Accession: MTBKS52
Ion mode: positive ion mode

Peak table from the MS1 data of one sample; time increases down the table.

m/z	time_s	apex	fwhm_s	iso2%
502.424	855	1.1e1	6	-
101.964	855	1.0e1	5	-
616.578	855	1.0e1	4	-
110.019	856	1.5e1	4	-
578.557	856	2.3e1	5	-
140.996	857	4.7e1	8	-
505.252	857	3.4e1	7	-
510.487	857	1.6e1	4	-
660.633	857	1.6e1	3	-
554.550	857	1.2e1	5	-
542.552	857	8.1e0	3	-
465.250	857	4.7e1	9	-
492.442	857	1.8e1	9	-
145.955	858	2.9e1	7	-
560.519	858	1.9e1	4	-
526.410	858	1.4e1	3	-
574.533	858	1.1e1	4	-
313.890	858	8.5e0	5	-
245.879	859	2.2e1	5	-
399.304	859	1.4e1	4	-
466.265	859	1.3e1	7	-
534.492	859	9.1e0	4	-
657.622	859	9.1e0	4	-
154.965	859	8.1e0	4	-
243.883	860	5.6e1	31	-
143.075	860	8.6e0	5	-
114.014	860	1.2e1	12	-
635.624	860	8.1e0	4	-
141.981	861	5.0e1	15	-
606.575	861	2.1e1	4	-
624.634	861	1.5e1	11	-
184.983	861	6.6e1	27	-
531.384	861	1.8e1	5	-
562.519	861	1.6e1	9	-
490.431	862	2.1e1	8	-
143.064	862	1.5e1	3	-
448.254	862	1.3e1	4	-
464.420	862	1.7e1	8	-
165.984	862	1.5e1	4	-
113.959	862	1.3e1	3	-
